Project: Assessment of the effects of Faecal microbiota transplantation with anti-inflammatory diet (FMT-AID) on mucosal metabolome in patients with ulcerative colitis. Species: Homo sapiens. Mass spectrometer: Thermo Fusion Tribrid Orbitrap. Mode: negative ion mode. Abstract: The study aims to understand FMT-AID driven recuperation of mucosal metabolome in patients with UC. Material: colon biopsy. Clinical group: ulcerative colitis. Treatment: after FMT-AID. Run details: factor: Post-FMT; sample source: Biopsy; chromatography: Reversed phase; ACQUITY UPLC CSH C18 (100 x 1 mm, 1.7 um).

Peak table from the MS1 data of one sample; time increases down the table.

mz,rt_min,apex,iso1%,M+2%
451.1838,6.23,1.5e4,-,-
421.1731,6.23,1.4e4,-,-
246.0385,6.23,1.3e4,-,-
411.1272,6.23,1.3e4,-,-
142.9289,6.23,9.5e3,-,-
246.9365,6.23,8.4e3,-,-
252.9036,6.23,7.6e3,-,-
173.1183,6.23,7.0e3,-,-
181.0506,6.23,5.0e3,-,-
90.9933,6.26,3.3e4,-,-
500.3093,6.26,2.8e4,-,-
180.0302,6.26,2.2e4,-,-
174.0020,6.26,2.0e4,-,-
369.8611,6.26,9.8e3,-,-
421.8837,6.26,9.2e3,-,-
701.3484,6.26,9.1e3,-,-
311.9346,6.26,6.1e3,-,-
357.2145,6.26,5.9e3,-,-
471.2574,6.29,1.5e4,-,-
201.0769,6.29,1.0e4,-,-
401.2045,6.29,1.0e4,-,-
428.2153,6.29,8.9e3,-,-
150.9810,6.29,7.6e3,-,-
98.9642,6.29,7.1e3,-,-
145.9416,6.29,5.7e3,-,-
172.0978,6.32,2.1e4,-,-
174.9514,6.32,1.7e4,-,-
252.0879,6.32,1.5e4,-,-
193.9519,6.32,1.1e4,-,-
468.2830,6.32,1.1e4,-,-
445.2308,6.32,9.9e3,-,-
497.5689,6.32,9.4e3,-,-
232.9446,6.32,6.7e3,-,-
190.9461,6.32,5.9e3,-,-
177.0556,6.32,5.8e3,-,-
263.1403,6.35,5.0e4,13,-
203.0925,6.35,1.6e4,-,-
381.2147,6.35,1.4e4,-,-
162.9336,6.35,9.6e3,-,-
132.8677,6.35,8.9e3,-,-
452.9231,6.35,8.4e3,-,-
143.9349,6.35,7.0e3,-,-
184.9504,6.35,5.8e3,-,-
263.1039,6.38,3.8e4,-,-
854.3910,6.38,3.1e4,-,-
129.9362,6.38,1.9e4,-,-
616.2952,6.38,1.7e4,-,-
489.5715,6.38,1.0e4,-,-
443.8656,6.38,7.7e3,-,-
156.8947,6.38,7.3e3,-,-
153.0556,6.38,6.2e3,-,-
414.2361,6.41,4.2e4,19,-
210.0408,6.41,2.2e4,-,-
619.2045,6.41,1.6e4,-,-
112.9877,6.41,1.1e4,-,-
91.0129,6.44,3.3e4,-,-
385.8738,6.44,1.2e4,-,-
497.2734,6.44,1.0e4,-,-
576.7032,6.44,9.2e3,-,-
238.9318,6.44,9.1e3,-,-
305.0183,6.44,8.9e3,-,-
150.9820,6.44,8.5e3,-,-
121.9439,6.44,7.2e3,-,-
260.9023,6.44,6.0e3,-,-
531.2422,6.47,1.9e4,-,-
473.2256,6.47,1.3e4,-,-
358.1986,6.47,1.1e4,-,-
135.9019,6.47,6.7e3,-,-
175.0611,6.47,6.5e3,-,-
239.9129,6.47,5.7e3,-,-
167.0713,6.47,5.6e3,-,-
129.9756,6.50,7.5e4,-,-
318.1460,6.50,1.5e4,-,-
286.9699,6.50,9.2e3,-,-
502.1181,6.50,9.0e3,-,-
162.9338,6.50,7.7e3,-,-
159.0298,6.50,7.3e3,-,-
566.0516,6.50,5.3e3,-,-
239.0563,6.53,1.4e4,-,-
173.5397,6.53,9.7e3,-,-
116.9141,6.53,8.1e3,-,-
171.9469,6.53,7.7e3,-,-
90.9967,6.53,7.3e3,-,-
390.8745,6.53,7.2e3,-,-
174.9298,6.53,6.8e3,-,-
227.0133,6.53,6.6e3,-,-
137.9911,6.53,6.5e3,-,-
403.8787,6.53,5.2e3,-,-
90.9938,6.56,4.5e4,-,-
91.0137,6.56,3.1e4,-,-
429.1993,6.56,1.9e4,-,-
119.9468,6.56,1.9e4,-,-
510.7051,6.56,1.6e4,-,-
549.2318,6.56,1.4e4,-,-
330.2038,6.56,1.3e4,-,-
693.3458,6.56,1.1e4,-,-
176.9521,6.56,9.8e3,-,-
380.1830,6.56,9.2e3,-,-
112.9720,6.56,8.6e3,-,-
207.0682,6.56,5.9e3,-,-
433.8717,6.56,5.6e3,-,-
243.1715,6.59,6.5e4,15,-
256.9553,6.59,3.2e4,-,-
286.1774,6.59,1.7e4,-,-
316.1880,6.59,1.5e4,-,-
444.1890,6.59,1.4e4,-,-
405.1781,6.59,1.1e4,-,-
456.2941,6.59,8.3e3,-,-
327.8594,6.59,8.1e3,-,-
156.0301,6.59,7.1e3,-,-
576.8641,6.59,7.0e3,-,-
248.0778,6.59,6.9e3,-,-
106.0192,6.59,6.4e3,-,-
154.9961,6.59,6.4e3,-,-
245.0966,6.62,4.4e4,-,-
91.0130,6.62,4.2e4,-,-
90.9934,6.62,3.9e4,-,-
438.5667,6.62,2.3e4,-,-
289.8856,6.62,1.8e4,-,-
619.2397,6.62,1.8e4,-,-
230.0129,6.62,1.6e4,-,-
373.2094,6.62,8.6e3,-,-
607.3099,6.62,7.6e3,-,-
90.9081,6.62,6.6e3,-,-
385.8677,6.62,4.7e3,-,-
529.2631,6.64,4.7e4,-,-
758.8694,6.64,3.1e4,77,-
661.7826,6.64,2.5e4,76,-
450.0803,6.64,2.0e4,-,-
458.2259,6.64,1.9e4,-,-
137.0355,6.64,7.1e3,-,-
458.0778,6.67,2.3e4,-,-
300.1931,6.67,1.9e4,-,-
484.2417,6.67,1.5e4,-,-
221.0104,6.67,1.4e4,-,-
343.1989,6.67,1.4e4,-,-
324.5294,6.67,1.3e4,-,-
389.0410,6.67,1.3e4,-,-
444.2466,6.67,1.3e4,-,-
327.1352,6.67,1.1e4,-,-
465.1994,6.67,1.0e4,-,-
604.2303,6.67,1.0e4,-,-
497.5690,6.67,9.0e3,-,-
320.8865,6.67,6.0e3,-,-
415.2200,6.70,2.4e4,-,-
387.2252,6.70,2.2e4,-,-
279.0237,6.70,2.1e4,-,-
306.9377,6.70,1.5e4,-,-
818.8904,6.70,1.2e4,94,-
472.2415,6.70,1.1e4,-,-
593.3310,6.70,9.3e3,-,-
537.6924,6.70,8.9e3,-,-
399.2253,6.70,8.7e3,-,-
95.0249,6.70,7.1e3,-,-
188.0928,6.73,5.0e4,-,-
91.0131,6.73,4.6e4,-,-
261.1247,6.73,2.8e4,-,-
150.0559,6.73,2.0e4,-,-
401.2045,6.73,1.5e4,-,-
300.9024,6.73,1.0e4,-,-
338.9685,6.73,8.7e3,-,-
439.0683,6.73,8.1e3,-,-
109.0293,6.73,7.2e3,-,-
649.0820,6.73,5.8e3,-,-
174.9816,6.73,5.2e3,-,-
192.0303,6.73,5.0e3,-,-
157.0117,6.76,5.0e4,-,-
149.0243,6.76,3.4e4,-,-
672.3216,6.76,3.4e4,-,-
376.1513,6.76,3.3e4,-,-
456.2467,6.76,2.8e4,-,-
181.0482,6.76,2.2e4,-,-
332.1254,6.76,1.9e4,-,-
342.1673,6.76,1.5e4,-,-
417.2357,6.76,1.4e4,-,-
432.1896,6.76,1.0e4,-,-
118.0409,6.76,9.0e3,-,-
437.2039,6.76,8.5e3,-,-
203.0866,6.76,8.0e3,-,-
396.8914,6.76,7.7e3,-,-
311.9345,6.76,7.4e3,-,-
114.0559,6.76,5.8e3,-,-
224.9994,6.76,5.1e3,-,-
262.0335,6.79,3.0e4,-,-
431.2336,6.79,2.7e4,-,-
324.0373,6.79,1.2e4,-,-
259.9339,6.79,1.0e4,-,-
314.0236,6.79,1.0e4,-,-
233.1032,6.79,9.9e3,-,-
421.2096,6.79,9.4e3,-,-
615.3004,6.79,8.1e3,-,-
472.2780,6.79,7.4e3,-,-
330.8994,6.79,6.3e3,-,-
177.0556,6.79,5.5e3,-,-
455.2514,6.82,1.9e4,-,-
326.2088,6.82,1.7e4,-,-
515.2838,6.82,1.5e4,-,-
209.0851,6.82,1.1e4,-,-
89.0148,6.82,1.1e4,-,-
211.9181,6.82,1.0e4,-,-
